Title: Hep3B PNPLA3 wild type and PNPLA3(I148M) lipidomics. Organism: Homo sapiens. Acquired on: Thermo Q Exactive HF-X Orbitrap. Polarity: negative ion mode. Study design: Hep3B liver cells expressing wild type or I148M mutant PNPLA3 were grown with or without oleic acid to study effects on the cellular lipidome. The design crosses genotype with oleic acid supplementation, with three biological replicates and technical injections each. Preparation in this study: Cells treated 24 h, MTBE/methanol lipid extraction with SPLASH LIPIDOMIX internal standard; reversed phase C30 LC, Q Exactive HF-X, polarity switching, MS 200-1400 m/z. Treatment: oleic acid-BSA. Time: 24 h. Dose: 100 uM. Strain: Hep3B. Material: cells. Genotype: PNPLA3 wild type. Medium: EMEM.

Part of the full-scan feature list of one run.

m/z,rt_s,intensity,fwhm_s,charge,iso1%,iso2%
286.0269,1318,1.8e5,12,-,-,-
297.2434,1318,4.6e4,20,-,-,-
645.1504,1318,4.1e4,24,-,-,-
231.9854,1318,4.0e4,22,-,-,-
274.9768,1319,2.5e5,45,-,-,-
536.8842,1319,2.3e5,14,-,-,-
296.8930,1319,9.9e4,15,-,-,-
273.9805,1319,8.3e4,36,-,-,-
348.9540,1319,7.6e4,11,-,-,-
248.9481,1320,1.6e5,12,-,-,-
250.1081,1320,1.0e5,6,-,-,-
229.9054,1320,9.2e4,40,-,-,-
247.8202,1320,8.7e4,10,-,-,-
430.0691,1320,7.6e4,30,-,-,-
280.8984,1320,7.4e4,20,-,-,-
367.9605,1320,5.8e4,15,-,-,-
376.9037,1320,5.8e4,20,-,-,-
392.9562,1320,4.6e4,15,-,-,-
624.8683,1320,4.0e4,5,-,-,-
640.9120,1320,4.7e4,16,-,-,-
312.8880,1320,4.4e4,16,-,-,-
504.9366,1321,3.6e5,15,-,-,-
656.8853,1321,2.1e5,108,-,-,-
510.8814,1321,8.9e4,11,-,-,-
572.9246,1321,7.8e4,41,-,-,-
410.9515,1321,7.6e4,36,-,-,-
248.8910,1322,1.1e5,7,-,-,-
214.3881,1322,5.4e4,11,-,-,-
482.3359,1322,3.9e4,24,-,-,-
407.1688,1323,5.0e4,17,-,-,-
546.9267,1323,5.0e4,19,-,-,-
210.9161,1323,4.4e4,20,-,-,-
364.8800,1324,5.7e4,12,-,-,-
473.2826,1325,5.6e4,21,1,37,-
297.0591,1325,4.5e4,8,-,-,-
481.3325,1326,9.4e4,88,-,-,-
248.8845,1328,5.4e4,4,-,-,-
597.5471,1329,4.7e4,20,-,-,-
811.5819,1329,4.6e4,14,-,-,-
859.5879,1330,2.3e5,14,1,68,28
777.6342,1330,5.2e4,13,-,-,-
677.5430,1330,4.2e4,13,-,-,-
797.6030,1331,3.2e5,13,1,49,17
793.6293,1331,1.5e5,15,-,-,-
840.6222,1331,4.2e4,11,-,-,-
770.5746,1331,4.0e4,13,-,-,-
843.5928,1332,1.0e5,14,-,-,-
815.6046,1332,8.9e4,14,-,-,-
625.5780,1333,4.5e4,8,-,-,-
580.5760,1335,4.8e4,13,-,-,-
596.9183,1335,3.9e4,26,-,-,-
241.9961,1336,9.6e4,6,-,-,-
248.9690,1336,7.1e4,15,-,-,-
297.1529,1336,6.8e4,167,-,-,-
295.9512,1336,6.0e4,31,-,-,-
762.7790,1336,4.5e4,24,-,-,-
470.9722,1337,1.2e5,17,-,-,-
469.9131,1337,5.4e4,20,-,-,-
401.9255,1337,5.3e4,18,-,-,-
248.8853,1338,1.1e5,14,-,-,-
512.8786,1338,4.3e4,13,-,-,-
248.9760,1339,8.0e4,27,-,-,-
606.9473,1339,8.0e4,20,-,-,-
248.8925,1339,5.8e4,11,-,-,-
503.8814,1339,4.4e4,13,-,-,-
312.8881,1339,4.2e4,15,-,-,-
226.9623,1339,4.0e4,5,-,-,-
297.1623,1339,4.2e4,44,-,-,-
249.0316,1340,1.3e5,15,-,-,-
248.9407,1340,5.4e4,16,-,-,-
248.9481,1341,1.3e5,20,-,-,-
444.8910,1341,3.9e4,14,-,-,-
214.3896,1343,6.8e4,20,-,-,-
646.8568,1343,5.9e4,22,-,-,-
296.8931,1344,1.0e5,16,-,-,-
578.8690,1345,9.2e4,18,-,-,-
810.9099,1345,4.3e4,62,-,-,-
248.9691,1346,5.3e4,11,-,-,-
460.9435,1346,4.5e4,16,-,-,-
299.9796,1351,4.1e4,95,-,-,-
226.9628,1358,4.2e4,19,-,-,-
778.6372,1362,4.7e4,9,-,-,-
299.2592,1366,4.1e4,26,-,-,-
248.9723,1368,2.4e5,33,-,-,-
242.9945,1368,5.2e4,12,-,-,-
426.4035,1368,7.3e4,59,-,-,-
383.3531,1369,6.4e4,32,-,-,-
640.5956,1375,7.0e4,165,-,-,-
226.9654,1379,5.0e4,23,-,-,-
214.3909,1382,6.7e4,27,-,-,-
720.5899,1383,6.8e4,19,-,-,-
1141.8442,1383,5.7e4,8,-,-,-
1017.8365,1384,4.3e4,31,-,-,-
815.5628,1384,4.0e4,39,-,-,-
769.5702,1385,1.0e5,33,-,-,-
742.6325,1386,5.1e4,32,-,-,-
844.5956,1387,1.2e5,31,-,-,-
861.5924,1387,9.9e4,32,1,31,-
715.6130,1387,9.6e4,62,-,-,-
214.3884,1387,6.6e4,14,-,-,-
629.4430,1387,4.5e4,32,-,-,-
841.6265,1389,4.6e4,23,-,-,-
243.1601,1389,4.4e4,12,-,-,-
774.6444,1390,4.0e4,26,-,-,-
701.5842,1392,3.1e5,181,-,-,-
1029.8727,1393,9.9e4,151,-,-,-
799.6097,1393,9.7e4,32,-,-,-
570.5182,1393,4.1e4,85,-,-,-
743.5955,1394,1.8e5,183,-,-,-
795.5882,1394,4.7e4,29,-,-,-
845.5972,1394,4.2e4,32,-,-,-
781.6080,1395,5.0e4,32,-,-,-
778.6377,1396,4.9e4,29,-,-,-
696.6580,1397,4.8e4,172,-,-,-
757.6466,1399,8.1e4,78,-,-,-
674.9348,1399,5.9e4,16,-,-,-
621.4753,1399,4.2e4,112,-,-,-
710.6498,1400,1.5e5,152,-,-,-
1011.8710,1400,9.9e4,151,-,-,-
728.6032,1400,6.5e4,49,-,-,-
637.5902,1400,6.4e4,147,-,-,-
789.8065,1400,5.7e4,6,-,-,-
761.6045,1400,5.6e4,62,-,-,-
672.8593,1400,5.5e4,24,-,-,-
469.9130,1400,5.0e4,24,-,-,-
599.5075,1400,4.0e4,83,-,-,-
248.9765,1400,4.0e4,7,-,-,-
439.4156,1401,3.0e5,154,1,32,-
579.5724,1401,1.4e5,29,-,-,-
539.5048,1401,7.1e4,8,-,-,-
369.3374,1401,6.0e4,58,-,-,-
242.9945,1401,5.3e4,18,-,-,-
493.4629,1401,4.7e4,10,-,-,-
549.5256,1401,4.3e4,9,-,-,-
543.4441,1401,4.1e4,26,-,-,-
204.0410,1401,4.1e4,71,-,-,-
481.4626,1402,3.8e5,150,1,33,-
467.4469,1402,3.3e5,157,1,38,-
509.4938,1402,3.0e5,124,1,40,12
495.4784,1402,2.5e5,144,1,35,11
425.4001,1402,2.4e5,155,-,-,-
537.5253,1402,2.2e5,37,1,44,-
523.5096,1402,2.2e5,92,1,46,-
397.3686,1402,1.9e5,152,1,30,-
713.6205,1402,1.8e5,152,1,58,-
565.5566,1402,1.7e5,32,1,46,-
411.3844,1402,1.4e5,151,1,36,-
593.5883,1402,1.3e5,14,1,50,-
607.6036,1402,1.0e5,27,-,-,-
498.1530,1402,8.9e4,6,-,-,-
248.9481,1402,8.7e4,10,-,-,-
214.3916,1402,7.6e4,9,-,-,-
248.8881,1402,7.4e4,24,-,-,-
663.6662,1402,7.1e4,6,1,51,-
511.4733,1402,7.0e4,23,-,-,-
804.5761,1402,6.8e4,10,-,-,-
677.6820,1402,6.4e4,7,1,61,-
557.5031,1402,5.1e4,40,-,-,-
465.4312,1402,4.3e4,66,-,-,-
775.7912,1402,4.2e4,4,-,-,-
497.4579,1402,4.2e4,27,-,-,-
453.4314,1403,3.1e5,195,1,33,-
241.9960,1403,2.0e5,5,2,16,-
609.5584,1403,1.8e5,192,-,-,-
551.5410,1403,1.7e5,17,1,40,-
483.4419,1403,1.1e5,84,-,-,-
455.4106,1403,9.5e4,99,-,-,-
649.6507,1403,8.3e4,10,1,61,-
296.8928,1403,8.2e4,8,-,-,-
559.4400,1403,7.1e4,76,-,-,-
525.4707,1403,7.1e4,20,-,-,-
295.9515,1403,7.0e4,8,-,-,-
742.9225,1403,5.6e4,31,-,-,-
594.8423,1403,5.0e4,5,-,-,-
486.9462,1403,4.6e4,6,-,-,-
803.8231,1403,4.5e4,9,-,-,-
215.1285,1403,4.1e4,33,-,-,-
313.2385,1403,3.9e4,121,-,-,-
581.5276,1404,1.7e5,180,-,-,-
203.9285,1404,6.2e4,11,-,-,-
249.0302,1404,6.0e4,22,-,-,-
569.4950,1404,4.5e4,12,-,-,-
497.4395,1404,4.3e4,156,-,-,-
744.5989,1404,1.1e5,149,-,-,-
499.4183,1404,4.2e4,164,-,-,-
248.8901,1405,4.8e4,28,-,-,-
773.6418,1406,5.7e4,54,-,-,-
265.1479,1406,4.5e4,110,-,-,-
485.4198,1407,1.3e5,186,-,-,-
541.4848,1407,1.1e5,181,-,-,-
214.3883,1409,6.0e4,11,-,-,-
1007.8973,1412,5.1e4,143,-,-,-
748.6191,1414,8.2e4,152,-,-,-
248.8860,1416,4.3e4,23,-,-,-
727.6004,1420,1.0e5,152,-,-,-
658.4777,1420,4.1e4,34,-,-,-
841.6270,1422,4.4e4,36,-,-,-
582.5306,1423,7.1e4,140,-,-,-
716.6164,1424,5.6e4,84,-,-,-
711.6537,1424,4.1e4,4,-,-,-
763.6046,1428,1.1e5,98,-,-,-
723.6863,1431,6.0e4,14,-,-,-
244.9005,1432,2.2e5,194,-,-,-
795.6347,1432,4.7e4,96,-,-,-
248.9725,1433,2.5e5,71,-,-,-
685.5886,1433,6.6e4,45,-,-,-
825.6323,1435,4.4e4,37,-,-,-
668.6265,1437,6.5e4,100,-,-,-
214.3901,1438,7.8e4,30,-,-,-
677.5437,1438,6.2e4,101,1,37,-
815.5623,1438,5.4e4,43,1,65,-
514.4544,1440,5.4e4,43,-,-,-
608.6073,1441,3.9e4,39,-,-,-
499.4356,1443,3.5e5,187,-,-,-
709.6465,1443,2.6e5,183,-,-,-
611.5625,1443,2.2e5,186,-,-,-
702.5875,1443,1.7e5,151,-,-,-
513.4519,1443,1.2e5,187,-,-,-
667.6254,1443,9.9e4,181,-,-,-
695.6557,1443,9.4e4,28,-,-,-
457.3883,1443,8.6e4,164,-,-,-
569.5154,1443,7.8e4,122,-,-,-
248.8901,1443,5.8e4,19,-,-,-
553.5021,1443,4.5e4,57,-,-,-
248.8857,1444,5.0e4,51,-,-,-
627.5393,1445,4.1e4,76,-,-,-
500.4387,1445,1.4e5,183,-,-,-
610.5616,1445,7.4e4,110,-,-,-
462.3227,1445,6.7e4,132,-,-,-
612.5653,1446,1.1e5,155,-,-,-
542.4865,1446,4.4e4,69,-,-,-
471.4041,1447,6.8e4,157,-,-,-
1079.8580,1452,4.2e4,52,1,76,-
1028.8695,1453,2.2e5,194,-,-,-
794.6327,1453,1.4e5,97,-,-,-
742.6325,1453,6.2e4,51,-,-,-
799.6097,1453,1.0e5,97,-,-,-
639.5940,1455,1.4e5,185,-,-,-
571.4762,1455,5.5e4,127,-,-,-
541.4641,1456,7.1e4,18,-,-,-
1027.8663,1458,3.1e5,194,-,-,-
727.6482,1458,7.8e4,152,-,-,-
471.3872,1459,4.2e4,151,-,-,-
521.4939,1459,4.2e4,38,-,-,-
758.6501,1461,5.1e4,41,-,-,-
726.6452,1462,2.7e5,193,-,-,-
214.3923,1463,7.0e4,33,-,-,-
681.6155,1463,6.2e4,39,-,-,-
329.2333,1463,4.9e4,107,-,-,-
248.9481,1463,4.6e4,12,-,-,-
724.6892,1463,4.5e4,24,-,-,-
841.6273,1463,4.3e4,56,-,-,-
584.5338,1464,1.4e5,187,-,-,-
747.6168,1465,3.5e5,183,-,-,-
703.5910,1465,4.9e4,39,-,-,-
528.4701,1466,2.2e5,186,-,-,-
811.5821,1466,8.6e4,95,-,-,-
719.5867,1467,1.2e5,100,-,-,-
795.5879,1467,5.9e4,41,-,-,-
1079.8581,1467,3.9e4,38,-,-,-
769.5703,1468,1.2e5,98,-,-,-
778.6377,1468,6.1e4,55,-,-,-
764.6081,1469,4.4e4,52,-,-,-
738.5828,1470,6.0e4,78,-,-,-
721.5858,1470,5.5e4,40,-,-,-
570.5180,1470,4.0e4,45,-,-,-
214.3894,1471,5.5e4,10,-,-,-
486.4229,1471,4.5e4,78,-,-,-
862.5944,1471,4.2e4,46,-,-,-
793.6292,1472,2.7e5,97,-,-,-
277.1445,1472,4.7e4,60,-,-,-
743.6324,1472,4.3e4,135,-,-,-
1012.8743,1473,7.2e4,151,-,-,-
713.5375,1473,5.2e4,34,-,-,-
857.5724,1474,4.0e4,15,-,-,-
781.6078,1475,5.6e4,42,-,-,-
659.4541,1476,4.0e4,78,-,-,-
735.5819,1477,2.7e5,182,-,-,-
777.6342,1477,1.1e5,96,-,-,-
1096.8567,1479,8.4e4,97,-,-,-
297.1620,1479,3.9e4,38,-,-,-
513.4334,1480,4.7e4,21,-,-,-
1095.8532,1484,1.1e5,97,-,-,-
649.5121,1484,6.6e4,98,1,50,-
248.9725,1486,2.0e5,40,-,-,-
840.6217,1486,7.5e4,96,-,-,-
845.5974,1486,7.1e4,97,-,-,-
213.9105,1487,7.3e4,51,-,-,-
657.4746,1487,7.1e4,95,-,-,-
741.5694,1487,3.9e4,44,-,-,-
762.6010,1488,2.2e5,98,-,-,-
770.5744,1488,7.7e4,34,-,-,-
1141.8428,1489,5.2e4,33,-,-,-
469.4261,1489,4.3e4,44,-,-,-
717.6116,1489,4.3e4,33,-,-,-
736.5853,1490,1.4e5,98,-,-,-
529.4718,1490,4.9e4,13,-,-,-
583.5308,1491,2.8e5,186,-,-,-
249.0345,1491,4.3e4,30,-,-,-
751.7167,1492,5.1e4,12,-,-,-
815.6045,1493,1.7e5,96,-,-,-
839.6186,1493,1.2e5,97,-,-,-
597.5464,1495,6.1e4,13,-,-,-
823.6239,1495,4.5e4,37,-,-,-
1097.8600,1495,4.1e4,13,-,-,-
861.5924,1496,1.2e5,97,-,-,-
629.4431,1496,5.5e4,95,-,-,-
248.9451,1496,4.9e4,7,-,-,-
249.0300,1496,4.0e4,15,-,-,-
685.5058,1497,5.1e4,20,-,-,-
825.6323,1497,4.5e4,55,-,-,-
774.6444,1497,4.5e4,19,-,-,-
556.5020,1498,1.8e5,187,-,-,-
737.5803,1498,1.1e5,164,-,-,-
812.5855,1498,4.9e4,27,-,-,-
860.5906,1499,3.0e5,97,-,-,-
214.3921,1499,5.8e4,9,-,-,-
229.9370,1499,5.1e4,20,-,-,-
599.5075,1499,4.5e4,50,-,-,-
843.5929,1500,2.8e5,61,1,64,-
299.9190,1500,2.6e5,200,1,17,-
1142.8461,1500,4.7e4,85,1,49,-
230.9314,1501,1.6e5,8,-,-,-
232.9301,1501,1.2e5,36,-,-,-
229.0899,1501,4.3e4,68,-,-,-
236.9300,1502,3.3e5,8,-,-,-
656.8855,1502,3.0e5,5,-,-,-
233.9303,1502,2.4e5,8,-,-,-
204.9399,1502,2.3e5,10,-,-,-
234.9292,1502,2.1e5,5,-,-,-
724.8734,1502,1.9e5,5,-,-,-
238.9319,1502,1.8e5,12,-,-,-
202.9392,1502,1.6e5,5,-,-,-
792.8604,1502,1.1e5,5,-,-,-
206.9420,1502,8.9e4,9,-,-,-
203.9406,1502,8.9e4,7,-,-,-
860.8482,1502,7.4e4,4,-,-,-
303.9135,1502,7.0e4,11,-,-,-
522.9148,1502,4.4e4,4,-,-,-
876.8226,1502,4.1e4,5,-,-,-
317.9653,1502,3.9e4,22,-,-,-
400.9092,1503,3.3e5,5,-,-,-
446.9056,1503,3.1e5,5,-,-,-
536.8842,1503,3.0e5,4,-,-,-
468.8966,1503,3.0e5,4,-,-,-
430.9281,1503,2.4e5,5,1,20,14
514.8928,1503,2.4e5,5,1,9,-
604.8718,1503,2.0e5,4,-,-,-
498.9160,1503,2.0e5,5,1,16,11
582.8803,1503,1.7e5,5,1,13,-
288.1399,1503,1.6e5,12,1,15,-
566.9033,1503,1.6e5,5,-,-,-
367.9066,1503,1.6e5,8,-,-,-
672.8598,1503,1.5e5,5,-,-,-
650.8675,1503,1.4e5,5,-,-,-
435.8940,1503,9.4e4,6,-,-,-
634.8911,1503,8.7e4,5,-,-,-
740.8475,1503,8.5e4,5,-,-,-
371.9009,1503,8.1e4,6,-,-,-
808.8349,1503,8.1e4,4,-,-,-
718.8549,1503,7.7e4,5,-,-,-
552.8582,1503,6.9e4,3,-,-,-
439.8884,1503,6.8e4,6,-,-,-
598.8549,1503,6.1e4,5,-,-,-
786.8422,1503,5.8e4,5,-,-,-
702.8780,1503,5.3e4,5,-,-,-
620.8455,1503,5.3e4,5,-,-,-
404.9295,1503,5.2e4,5,-,-,-
507.8755,1503,4.6e4,4,-,-,-
464.8787,1503,4.5e4,5,-,-,-
475.8865,1503,4.4e4,8,-,-,-
472.9167,1503,4.3e4,5,-,-,-
608.8917,1503,4.3e4,5,-,-,-
540.9041,1503,4.0e4,5,-,-,-
624.8670,1503,4.0e4,7,-,-,-
506.9817,1503,3.9e4,15,-,-,-
394.8920,1504,9.0e4,6,-,-,-
328.9036,1504,8.6e4,6,-,-,-
326.9048,1504,8.2e4,5,-,-,-
530.8667,1504,7.7e4,5,-,-,-
462.8798,1504,7.5e4,5,-,-,-
336.9417,1504,7.0e4,5,-,-,-
396.8910,1504,6.8e4,6,-,-,-
216.9807,1504,6.8e4,16,-,-,-
274.0879,1504,6.5e4,11,-,-,-
560.8858,1504,5.5e4,5,-,-,-
254.9168,1504,4.7e4,5,-,-,-
258.9173,1504,4.6e4,6,-,-,-
666.8421,1504,4.5e4,5,-,-,-
408.9336,1504,4.4e4,5,-,-,-
484.8702,1504,4.3e4,4,-,-,-
242.4978,1504,4.3e4,81,-,-,-
416.8833,1504,4.2e4,4,-,-,-
556.8804,1504,4.0e4,13,-,-,-
288.9366,1504,2.4e5,12,1,17,14
272.9591,1504,1.1e5,5,1,24,28
356.9240,1504,9.9e4,6,1,19,-
362.8756,1504,9.1e4,9,1,39,-
424.9113,1504,9.1e4,6,-,-,-
260.9162,1504,8.5e4,5,-,-,-
